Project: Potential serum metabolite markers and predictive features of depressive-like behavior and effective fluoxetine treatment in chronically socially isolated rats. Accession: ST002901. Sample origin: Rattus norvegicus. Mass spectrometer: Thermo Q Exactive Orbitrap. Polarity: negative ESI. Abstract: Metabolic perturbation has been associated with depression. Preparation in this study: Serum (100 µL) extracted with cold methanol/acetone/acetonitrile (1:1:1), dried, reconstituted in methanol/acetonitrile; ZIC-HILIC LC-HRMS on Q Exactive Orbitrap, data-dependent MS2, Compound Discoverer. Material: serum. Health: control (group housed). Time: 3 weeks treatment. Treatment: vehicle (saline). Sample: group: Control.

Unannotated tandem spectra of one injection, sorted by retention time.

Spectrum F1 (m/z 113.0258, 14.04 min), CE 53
m/z,Relative %
68.9957,100
79.3706,46
83.2561,46
85.0300,43
69.3544,42
92.0487,42
59.3078,38

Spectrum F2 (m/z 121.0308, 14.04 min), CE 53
m/z,Relative %
121.0309,100
93.0262,31
75.1738,27
57.3988,24
51.1644,22

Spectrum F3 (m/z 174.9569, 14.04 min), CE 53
m/z,Relative %
146.9626,100
93.6977,94
56.3800,88
166.0773,86
51.3294,81
75.3600,80
71.1038,80
58.2078,68

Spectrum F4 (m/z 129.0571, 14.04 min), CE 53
m/z,Relative %
85.0663,100
94.3562,53
53.5082,42
90.3487,41
50.3082,39
75.6165,38
69.5585,37

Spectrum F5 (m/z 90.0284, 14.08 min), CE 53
m/z,Relative %
90.0285,100
54.6439,5

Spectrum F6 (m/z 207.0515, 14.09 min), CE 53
m/z,Relative %
161.0474,100
80.9694,49
168.1402,44
62.0709,41

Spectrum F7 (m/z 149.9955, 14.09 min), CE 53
m/z,Relative %
149.9960,100
136.3016,91
123.1292,91
74.7486,86
76.4439,80
50.1688,72
67.6435,70

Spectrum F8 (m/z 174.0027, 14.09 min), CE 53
m/z,Relative %
61.9882,100
126.0158,11
104.1447,11
140.0850,10
131.0835,9
80.9967,9

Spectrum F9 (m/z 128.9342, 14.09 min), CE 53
m/z,Relative %
114.0042,100
105.7211,96
85.5345,94
101.5517,93
112.6895,90
78.0457,89
60.5609,87
59.3852,87
62.2248,85
74.1586,80
55.2094,80
62.3599,75
53.4794,73

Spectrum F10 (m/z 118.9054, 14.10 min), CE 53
m/z,Relative %
59.0137,100
108.9815,94
114.2831,88
56.4343,87
74.8661,81
59.4427,70
53.8923,65

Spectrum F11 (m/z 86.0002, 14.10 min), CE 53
m/z,Relative %
86.0001,100
52.2969,43
52.2317,40

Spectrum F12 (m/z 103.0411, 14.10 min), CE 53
m/z,Relative %
74.0249,100
72.0090,67
95.4223,54
78.0792,52
55.2109,50
67.4591,49
75.7820,48
56.3785,44

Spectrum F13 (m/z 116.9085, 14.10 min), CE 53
m/z,Relative %
99.9268,100
73.0297,40
71.0506,36
70.2709,35
71.5345,33
79.7791,33
77.7120,31
70.7647,31

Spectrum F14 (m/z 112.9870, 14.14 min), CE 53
m/z,Relative %
68.9958,100
85.0302,35
103.9128,21
63.9342,20

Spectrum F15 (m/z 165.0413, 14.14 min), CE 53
m/z,Relative %
75.0090,100
165.0411,65
91.9740,39
75.2653,26

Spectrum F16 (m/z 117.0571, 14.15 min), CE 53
m/z,Relative %
99.9266,100
71.0505,67
83.8796,50

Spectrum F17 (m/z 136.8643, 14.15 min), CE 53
m/z,Relative %
136.8637,100
93.0357,80
78.5067,36
64.2550,32
114.1061,31
50.1152,30
69.5641,30
63.6799,29
54.1026,29
51.7601,29
52.3955,25

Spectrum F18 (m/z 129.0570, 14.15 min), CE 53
m/z,Relative %
85.0665,100
91.9736,36
66.9432,29
86.9157,27

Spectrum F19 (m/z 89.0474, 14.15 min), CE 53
m/z,Relative %
71.0140,100
87.0094,60

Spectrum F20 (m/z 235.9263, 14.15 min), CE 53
m/z,Relative %
91.9748,100
91.7069,64
72.5766,63
197.8014,63
177.6393,62
80.2473,61
158.2007,60
67.4629,55
114.3136,55
79.8493,53
59.2164,53
56.1954,53
74.2768,51

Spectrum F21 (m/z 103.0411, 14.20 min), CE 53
m/z,Relative %
59.0137,100
103.0415,46
57.0344,34
57.5921,22

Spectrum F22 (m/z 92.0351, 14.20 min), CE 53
m/z,Relative %
92.0353,100
60.5455,11
62.6215,10
85.1924,10

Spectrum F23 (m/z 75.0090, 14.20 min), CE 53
m/z,Relative %
75.0089,100
70.2989,7
71.7851,6
70.0558,6
56.6963,6

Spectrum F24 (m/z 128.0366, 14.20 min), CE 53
m/z,Relative %
128.0367,100
82.5519,56
115.6614,51
105.2120,49
61.5311,48
80.7171,48
53.7305,47
86.2926,45
65.8059,45

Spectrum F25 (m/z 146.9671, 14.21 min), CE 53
m/z,Relative %
61.9883,100
102.9494,13
89.0249,13
66.9604,10

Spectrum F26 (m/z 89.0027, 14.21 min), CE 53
m/z,Relative %
71.0139,100
87.0095,66

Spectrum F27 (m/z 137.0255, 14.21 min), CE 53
m/z,Relative %
93.0355,100
93.0467,18
99.9568,18

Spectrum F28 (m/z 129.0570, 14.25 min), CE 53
m/z,Relative %
87.0660,100
107.2532,90
122.7624,89
53.6334,84
61.2829,80
51.9202,74

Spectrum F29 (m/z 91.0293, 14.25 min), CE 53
m/z,Relative %
91.0293,100
82.7307,33
51.3056,25

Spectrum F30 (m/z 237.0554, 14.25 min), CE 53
m/z,Relative %
91.9744,100
62.8113,84
87.3392,78
87.8566,78
77.2914,70
138.6510,70
51.2175,65
66.1726,65
55.2253,62

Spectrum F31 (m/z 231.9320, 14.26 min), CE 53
m/z,Relative %
153.1671,100
175.0364,95
106.8632,87
85.9063,83

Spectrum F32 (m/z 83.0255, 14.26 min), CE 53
m/z,Relative %
83.0254,100
60.5132,32
53.5640,30

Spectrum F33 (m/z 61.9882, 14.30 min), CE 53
m/z,Relative %
61.9883,100

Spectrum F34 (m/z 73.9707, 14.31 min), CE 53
m/z,Relative %
73.9710,100
52.3442,71
56.6229,68
58.0690,60

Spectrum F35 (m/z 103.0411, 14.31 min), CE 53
m/z,Relative %
76.2444,100
84.1094,97
99.5305,87
85.3746,82
62.9930,82
51.6376,70

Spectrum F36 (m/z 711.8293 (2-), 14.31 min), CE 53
m/z,Relative %
109.6764,100
711.8332,93
516.4078,90
155.0714,80
281.0127,77
167.6162,74
106.1348,68

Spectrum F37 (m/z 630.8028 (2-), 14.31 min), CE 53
m/z,Relative %
295.2909,100
658.4734,91
663.4531,91
157.6434,89
129.0134,82
417.5265,80
343.2924,77
125.8670,77
299.2091,74

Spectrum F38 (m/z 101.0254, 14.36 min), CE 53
m/z,Relative %
73.0298,100
101.0254,73
91.9761,53
59.0138,50

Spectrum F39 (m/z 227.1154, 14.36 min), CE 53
m/z,Relative %
112.0530,100
227.1156,29
67.0301,28
209.1050,16

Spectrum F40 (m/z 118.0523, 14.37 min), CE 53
m/z,Relative %
74.0252,100
72.0093,60
76.9650,50
65.8938,40
97.9934,38

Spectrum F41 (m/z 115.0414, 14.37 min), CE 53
m/z,Relative %
108.7201,100
54.1391,94
82.8371,93
101.8961,92
112.7859,91
75.1610,85
98.5665,82
55.2892,81

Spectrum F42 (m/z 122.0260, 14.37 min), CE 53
m/z,Relative %
122.0261,100
94.0307,72
61.9880,44

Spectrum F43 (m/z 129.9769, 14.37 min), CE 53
m/z,Relative %
61.9883,100
85.7040,32
69.3911,28

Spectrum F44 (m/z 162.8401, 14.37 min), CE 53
m/z,Relative %
93.4155,100
63.6272,100
95.8399,99
86.9012,94
59.0078,93

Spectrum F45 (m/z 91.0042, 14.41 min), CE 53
m/z,Relative %
59.3151,100
53.9164,85

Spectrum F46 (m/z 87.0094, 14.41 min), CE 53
m/z,Relative %
87.0094,100
61.8644,31
66.2215,24

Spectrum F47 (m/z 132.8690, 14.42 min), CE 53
m/z,Relative %
132.8690,100
71.0441,11
70.9792,10
53.0457,10

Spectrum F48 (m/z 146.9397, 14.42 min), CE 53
m/z,Relative %
61.9882,100
90.9003,6
67.0855,6
61.9312,6
50.9642,5

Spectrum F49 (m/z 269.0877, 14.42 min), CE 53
m/z,Relative %
267.0904,100
170.0028,90
190.7992,88
89.8892,87
66.9441,80
198.1577,73
90.0546,72

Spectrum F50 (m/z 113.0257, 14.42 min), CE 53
m/z,Relative %
68.9958,100
85.0303,34
81.1750,25
58.1203,24
62.7055,23
56.5629,23
67.0926,22
52.5568,20

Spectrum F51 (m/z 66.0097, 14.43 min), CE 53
m/z,Relative %
66.0097,100
60.6834,8
64.0424,7
53.8264,6
51.7094,6
60.0422,6
62.0650,6
61.9868,6
50.5897,6
56.9489,6
54.0692,6
54.9520,6
57.0396,6
53.1779,6
55.5991,6
50.2294,6
58.2440,6
52.9096,6
60.9101,6
50.7673,5
57.3464,5
52.0815,5

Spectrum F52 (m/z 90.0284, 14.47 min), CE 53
m/z,Relative %
90.0284,100
55.7185,5
80.1473,4

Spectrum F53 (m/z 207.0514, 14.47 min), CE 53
m/z,Relative %
75.7820,100
66.1784,89
51.8806,71

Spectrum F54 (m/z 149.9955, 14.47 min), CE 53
m/z,Relative %
149.9956,100
112.6013,74
109.6602,69
132.2625,68
91.9726,67
58.5465,66
72.4931,65
67.2005,61
54.8852,55

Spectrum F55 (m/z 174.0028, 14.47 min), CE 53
m/z,Relative %
61.9882,100
92.6534,5
157.6805,5
64.6711,4
50.3099,3
57.6271,3

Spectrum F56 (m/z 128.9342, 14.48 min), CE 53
m/z,Relative %
95.3914,100
110.2889,96
120.6949,95
111.4338,89

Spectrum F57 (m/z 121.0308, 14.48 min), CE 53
m/z,Relative %
121.0306,100
110.0903,46
66.0537,36
87.8639,34

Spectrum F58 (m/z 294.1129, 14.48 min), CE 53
m/z,Relative %
79.9577,100
91.9749,49
76.0997,26
153.8971,26
78.9417,22

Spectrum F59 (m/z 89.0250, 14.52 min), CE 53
m/z,Relative %
89.0251,100
71.0139,3
87.0094,2

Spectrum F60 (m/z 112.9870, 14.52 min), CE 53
m/z,Relative %
68.9958,100
85.0300,20
80.1002,16
59.9469,13

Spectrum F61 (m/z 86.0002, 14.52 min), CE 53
m/z,Relative %
86.0003,100
51.1530,25
74.1162,24
58.5798,24
55.0088,21

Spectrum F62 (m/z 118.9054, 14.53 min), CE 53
m/z,Relative %
56.3108,100

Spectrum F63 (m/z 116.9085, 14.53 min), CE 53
m/z,Relative %
99.9270,100
88.6726,36
88.7636,36
102.2643,35
78.3309,34
62.3597,31
88.6670,30
